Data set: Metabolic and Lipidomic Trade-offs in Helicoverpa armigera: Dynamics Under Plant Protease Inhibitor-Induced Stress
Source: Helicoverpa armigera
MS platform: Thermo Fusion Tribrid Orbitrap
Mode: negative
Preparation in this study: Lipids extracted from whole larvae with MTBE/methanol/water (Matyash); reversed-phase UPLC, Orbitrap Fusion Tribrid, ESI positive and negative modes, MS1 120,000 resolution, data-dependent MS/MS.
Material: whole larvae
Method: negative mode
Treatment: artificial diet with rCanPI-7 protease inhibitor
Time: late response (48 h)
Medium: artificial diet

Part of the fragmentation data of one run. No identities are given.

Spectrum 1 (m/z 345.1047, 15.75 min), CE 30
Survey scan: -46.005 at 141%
m/z = 241.985 239.041 196.994 148.852 148.834 148.822 141.062
relative abundance = 9 100 44 12 48 19 8

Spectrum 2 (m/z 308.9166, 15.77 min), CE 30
m/z = 112.985 104.954 102.956
relative abundance = 14 100 5

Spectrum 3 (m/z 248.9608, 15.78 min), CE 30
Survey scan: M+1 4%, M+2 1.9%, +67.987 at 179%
m/z = 112.985
relative abundance = 100

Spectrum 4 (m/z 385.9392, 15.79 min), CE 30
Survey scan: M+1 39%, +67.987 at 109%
m/z = 346.340 319.046 216.935 113.989 112.985
relative abundance = 5 5 7 49 100

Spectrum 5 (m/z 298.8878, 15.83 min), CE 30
m/z = 229.970 221.094 196.994 183.877 154.948 104.954 102.957 94.981 94.925
relative abundance = 7 8 11 7 7 25 22 10 100

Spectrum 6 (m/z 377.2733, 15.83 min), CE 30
m/z = 112.985 104.954
relative abundance = 19 100

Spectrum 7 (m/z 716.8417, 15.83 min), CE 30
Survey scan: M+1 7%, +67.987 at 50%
m/z = 508.606 488.811 359.257 308.916 251.782 248.960 240.928 206.890 206.759 172.941 148.883 148.848 148.842 148.836 148.828 148.823 148.817 148.811 112.985 104.954 102.957 96.099
relative abundance = 17 20 15 27 16 25 100 18 15 27 19 29 37 59 38 30 25 17 37 81 26 15

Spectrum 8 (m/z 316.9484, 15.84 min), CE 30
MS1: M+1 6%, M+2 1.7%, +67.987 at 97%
m/z = 112.985
relative abundance = 100

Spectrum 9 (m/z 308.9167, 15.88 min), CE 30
m/z = 112.985 104.954 102.956
relative abundance = 10 100 4

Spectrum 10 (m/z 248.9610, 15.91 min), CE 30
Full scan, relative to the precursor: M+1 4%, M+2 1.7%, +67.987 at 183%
m/z = 112.985
relative abundance = 100

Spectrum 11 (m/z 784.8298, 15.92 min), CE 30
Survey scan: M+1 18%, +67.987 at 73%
m/z = 546.586 534.301 364.828 321.276 308.916 298.184 248.961 240.929 238.931 199.872 180.973 156.051 148.111 147.941 129.939 112.985 104.954 91.103 91.032
relative abundance = 14 15 14 15 38 15 21 100 20 17 23 16 14 14 14 27 30 14 17

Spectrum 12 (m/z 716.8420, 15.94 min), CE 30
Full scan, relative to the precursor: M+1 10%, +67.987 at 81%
m/z = 629.169 409.166 382.064 369.078 308.917 281.250 267.966 261.281 248.961 240.929 180.972 172.941 152.108 148.931 112.985 104.954 102.957
relative abundance = 12 10 11 10 34 11 10 11 28 100 15 20 11 9 26 59 10

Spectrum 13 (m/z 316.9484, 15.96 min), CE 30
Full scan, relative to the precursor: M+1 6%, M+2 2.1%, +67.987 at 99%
m/z = 112.985
relative abundance = 100

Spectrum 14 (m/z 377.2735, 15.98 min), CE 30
m/z = 112.985 104.954 102.957
relative abundance = 20 100 7

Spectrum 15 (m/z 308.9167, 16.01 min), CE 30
m/z = 112.986 104.954 102.956
relative abundance = 14 100 7

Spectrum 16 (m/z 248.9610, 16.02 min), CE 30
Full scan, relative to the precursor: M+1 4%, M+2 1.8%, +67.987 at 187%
m/z = 112.985
relative abundance = 100

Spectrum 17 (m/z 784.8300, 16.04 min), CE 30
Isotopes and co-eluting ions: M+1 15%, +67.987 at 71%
m/z = 491.789 408.670 308.916 248.960 240.929 174.190 112.985 104.953
relative abundance = 12 23 45 22 100 11 16 35

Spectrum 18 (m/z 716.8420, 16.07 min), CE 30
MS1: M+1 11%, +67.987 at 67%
m/z = 384.133 315.151 308.916 296.888 248.960 240.928 180.973 172.941 112.985 104.954 102.957
relative abundance = 11 9 34 10 39 100 17 36 43 61 19

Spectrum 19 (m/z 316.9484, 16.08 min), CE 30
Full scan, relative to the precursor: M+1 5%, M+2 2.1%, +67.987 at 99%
m/z = 112.985
relative abundance = 100

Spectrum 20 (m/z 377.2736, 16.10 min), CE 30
m/z = 112.985 104.954 102.956
relative abundance = 20 100 5

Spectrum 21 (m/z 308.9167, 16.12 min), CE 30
m/z = 112.986 104.954 102.957
relative abundance = 11 100 5

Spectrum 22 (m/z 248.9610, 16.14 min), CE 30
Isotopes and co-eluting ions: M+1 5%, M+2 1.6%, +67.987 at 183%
m/z = 112.985
relative abundance = 100

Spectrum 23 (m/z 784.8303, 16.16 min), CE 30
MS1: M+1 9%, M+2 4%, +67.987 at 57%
m/z = 773.245 565.341 518.947 454.019 392.084 308.916 303.377 248.960 240.929 202.763 172.941 112.985 104.953 102.957 75.070
relative abundance = 11 13 11 12 12 40 10 32 100 10 11 38 36 21 11

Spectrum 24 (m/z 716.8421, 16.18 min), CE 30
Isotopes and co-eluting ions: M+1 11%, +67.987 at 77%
m/z = 434.445 409.222 369.760 308.915 248.960 240.928 238.931 227.092 182.133 180.973 180.782 172.941 112.985 104.954 102.956
relative abundance = 7 8 7 36 21 100 14 6 6 16 7 23 34 50 13

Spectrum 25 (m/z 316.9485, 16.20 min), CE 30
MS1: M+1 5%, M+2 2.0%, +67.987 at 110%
m/z = 112.985
relative abundance = 100

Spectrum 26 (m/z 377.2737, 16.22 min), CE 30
m/z = 112.986 104.954
relative abundance = 24 100

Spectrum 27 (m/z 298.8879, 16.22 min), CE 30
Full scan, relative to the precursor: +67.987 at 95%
m/z = 208.192 131.065 120.150 104.954 102.957 101.898 94.980 94.925
relative abundance = 5 6 6 25 39 5 8 100

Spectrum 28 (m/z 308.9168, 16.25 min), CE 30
m/z = 112.985 104.954 102.956
relative abundance = 13 100 4

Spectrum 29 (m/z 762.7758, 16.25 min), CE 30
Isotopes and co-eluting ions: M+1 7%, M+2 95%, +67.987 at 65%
m/z = 620.658 602.920 518.219 409.192 363.090 324.717 297.846 296.890 286.862 238.931 228.902 218.874 212.019 103.021 102.956 95.900 92.927 92.875 82.876 81.869 81.027
relative abundance = 28 21 21 23 24 25 24 55 100 24 72 42 19 19 27 21 21 19 22 19 20

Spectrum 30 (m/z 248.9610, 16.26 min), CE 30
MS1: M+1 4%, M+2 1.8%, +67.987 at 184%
m/z = 112.985
relative abundance = 100

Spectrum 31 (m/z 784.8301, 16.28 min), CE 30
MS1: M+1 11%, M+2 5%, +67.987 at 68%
m/z = 586.825 365.218 320.864 314.674 308.917 248.960 240.928 238.932 236.839 172.941 165.807 159.803 155.864 112.985 104.953
relative abundance = 11 11 11 12 45 27 100 14 11 13 11 12 11 29 44

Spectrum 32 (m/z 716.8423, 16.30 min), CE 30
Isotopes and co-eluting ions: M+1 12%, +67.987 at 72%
m/z = 686.167 684.566 455.367 408.297 408.265 394.424 316.948 308.916 248.960 240.929 238.932 185.173 180.973 179.092 172.941 151.162 112.985 104.954 102.956 75.957
relative abundance = 8 8 8 7 8 7 10 42 28 100 16 7 15 7 21 7 34 54 16 7

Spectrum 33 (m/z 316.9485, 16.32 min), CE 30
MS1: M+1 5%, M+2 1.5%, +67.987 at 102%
m/z = 112.985
relative abundance = 100

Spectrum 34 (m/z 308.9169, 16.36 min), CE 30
m/z = 112.985 104.954 102.957
relative abundance = 15 100 5

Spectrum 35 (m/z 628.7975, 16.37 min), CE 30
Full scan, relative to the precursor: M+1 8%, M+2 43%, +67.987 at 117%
m/z = 305.238 288.858 230.900 220.871 214.772 162.912 148.861 148.853 148.845 148.836 148.827 148.819 148.811 138.979 110.910 104.953 102.957 94.925
relative abundance = 19 69 52 100 18 20 21 37 51 76 65 58 26 20 18 21 23 36

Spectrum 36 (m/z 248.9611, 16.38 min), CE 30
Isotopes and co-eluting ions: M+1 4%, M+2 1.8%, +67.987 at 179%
m/z = 112.985
relative abundance = 100

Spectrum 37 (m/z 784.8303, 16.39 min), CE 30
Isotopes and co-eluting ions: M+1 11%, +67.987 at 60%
m/z = 653.487 573.505 412.035 407.863 407.833 376.345 339.997 331.763 326.339 308.916 276.182 269.732 248.960 240.929 192.915 180.973 172.941 112.985 104.954 102.957 80.030
relative abundance = 10 12 9 13 9 10 11 11 9 49 11 11 29 100 12 18 17 26 33 11 10

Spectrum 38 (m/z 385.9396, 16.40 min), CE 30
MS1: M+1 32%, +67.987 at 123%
m/z = 113.989 112.985
relative abundance = 45 100

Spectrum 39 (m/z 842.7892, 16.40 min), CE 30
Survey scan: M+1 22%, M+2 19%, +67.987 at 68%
m/z = 696.834 563.042 366.874 298.887 240.929 238.932 230.899 148.858 148.852 148.845 148.838 148.830 148.823 148.816 148.809 135.039 112.985 102.956 87.000
relative abundance = 21 25 28 88 42 46 100 30 48 54 62 88 49 39 42 19 28 21 23

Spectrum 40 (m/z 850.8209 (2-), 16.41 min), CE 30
m/z = 1615.627 1459.644 805.012 522.808 442.894 384.935 374.906 316.948 309.756 306.919 264.238 248.960 238.932 182.570 180.973 173.486 170.944 132.063 118.425 117.284 112.985 102.957
relative abundance = 6 7 7 6 19 12 52 17 6 100 7 23 74 7 7 27 9 6 6 6 12 10

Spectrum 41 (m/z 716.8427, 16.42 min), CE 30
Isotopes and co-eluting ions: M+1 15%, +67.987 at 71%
m/z = 448.724 325.849 308.916 248.961 240.929 238.931 180.973 172.941 151.011 150.114 112.985 107.984 104.954 102.957
relative abundance = 8 7 49 32 100 14 17 34 7 8 35 6 61 10

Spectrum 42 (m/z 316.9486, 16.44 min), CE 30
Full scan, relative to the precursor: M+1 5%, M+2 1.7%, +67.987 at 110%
m/z = 112.985
relative abundance = 100

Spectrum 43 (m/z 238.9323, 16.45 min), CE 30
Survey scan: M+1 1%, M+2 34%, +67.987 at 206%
m/z = 195.138 164.895 126.905 102.957
relative abundance = 9 13 5 100

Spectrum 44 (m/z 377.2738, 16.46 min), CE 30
m/z = 148.855 148.848 148.841 148.834 148.826 148.820 148.813 112.985 104.954 102.956
relative abundance = 6 5 6 14 6 6 5 19 100 4

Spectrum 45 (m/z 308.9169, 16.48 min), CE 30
m/z = 112.986 104.954
relative abundance = 14 100

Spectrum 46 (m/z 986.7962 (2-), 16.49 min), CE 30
m/z = 1752.052 1199.118 654.792 442.894 374.907 358.522 309.586 306.919 259.365 255.880 248.089 243.124 238.932 174.700 173.492 173.482 114.950 112.986 109.969
relative abundance = 32 28 25 31 55 29 25 99 29 27 25 26 59 26 100 44 27 27 25

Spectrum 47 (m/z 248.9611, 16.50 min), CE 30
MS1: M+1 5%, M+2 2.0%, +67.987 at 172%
m/z = 112.985
relative abundance = 100

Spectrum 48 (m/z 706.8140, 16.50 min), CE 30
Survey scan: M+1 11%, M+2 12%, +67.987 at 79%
m/z = 616.457 517.774 448.956 298.887 296.721 243.903 240.928 238.932 230.900 228.903 180.973 172.940 170.944 162.913 135.135 112.985 104.954 102.956 95.045 94.925
relative abundance = 9 9 8 65 9 9 26 40 100 13 10 12 10 12 8 27 21 34 8 23

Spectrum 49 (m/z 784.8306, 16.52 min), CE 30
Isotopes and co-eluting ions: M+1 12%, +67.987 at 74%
m/z = 740.398 434.475 407.714 394.870 388.073 376.905 308.917 306.919 295.095 248.960 240.929 238.931 232.201 180.973 172.941 170.056 112.985 104.954 102.957 94.985
relative abundance = 10 12 11 11 10 13 60 13 11 24 100 20 10 16 19 9 39 46 15 10

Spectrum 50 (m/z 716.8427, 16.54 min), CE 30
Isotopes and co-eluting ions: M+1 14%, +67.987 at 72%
m/z = 566.283 328.073 308.915 259.740 248.961 240.928 238.932 180.972 176.121 172.941 132.037 127.028 114.908 112.985 104.954 102.956
relative abundance = 8 7 33 8 32 100 13 15 7 42 7 8 7 33 61 8

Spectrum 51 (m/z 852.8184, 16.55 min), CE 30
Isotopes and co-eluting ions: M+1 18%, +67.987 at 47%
m/z = 419.795 360.193 308.917 248.961 240.928 189.137 172.941 155.840 148.864 148.855 148.847 148.839 148.830 148.822 148.815 123.980 112.985 104.954 83.037
relative abundance = 29 24 89 59 100 22 27 24 22 38 54 68 100 47 30 24 37 25 21

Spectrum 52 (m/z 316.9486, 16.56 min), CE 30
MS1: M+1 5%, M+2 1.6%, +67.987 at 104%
m/z = 112.985
relative abundance = 100

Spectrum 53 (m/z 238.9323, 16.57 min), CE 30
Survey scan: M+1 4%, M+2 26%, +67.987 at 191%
m/z = 195.139 164.895 112.985 102.957
relative abundance = 10 19 5 100

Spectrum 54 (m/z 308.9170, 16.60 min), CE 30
m/z = 112.985 104.954 102.956
relative abundance = 9 100 4

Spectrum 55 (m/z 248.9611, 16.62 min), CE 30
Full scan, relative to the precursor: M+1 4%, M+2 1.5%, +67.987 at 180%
m/z = 112.985
relative abundance = 100

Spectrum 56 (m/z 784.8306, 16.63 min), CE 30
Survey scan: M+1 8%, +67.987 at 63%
m/z = 728.688 542.446 407.421 407.374 343.182 308.916 306.919 248.961 240.929 238.932 180.973 172.941 160.005 112.985 112.019 104.957 104.953 92.990
relative abundance = 13 10 12 10 11 58 18 28 100 27 16 16 11 33 10 11 44 10

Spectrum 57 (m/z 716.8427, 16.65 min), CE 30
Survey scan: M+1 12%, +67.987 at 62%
m/z = 612.306 316.761 308.916 248.961 241.819 240.929 239.865 238.931 199.157 180.972 172.941 112.985 104.954 102.956 96.861
relative abundance = 8 6 45 28 6 100 6 21 7 15 21 40 60 19 7

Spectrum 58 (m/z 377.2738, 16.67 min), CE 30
m/z = 172.941 112.985 104.954 102.957
relative abundance = 6 18 100 6

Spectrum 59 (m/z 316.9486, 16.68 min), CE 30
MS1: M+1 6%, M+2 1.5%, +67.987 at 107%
m/z = 112.985
relative abundance = 100

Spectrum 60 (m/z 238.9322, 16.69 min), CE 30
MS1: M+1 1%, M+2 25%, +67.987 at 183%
m/z = 195.139 164.895 126.905 112.985 102.957
relative abundance = 7 10 5 7 100
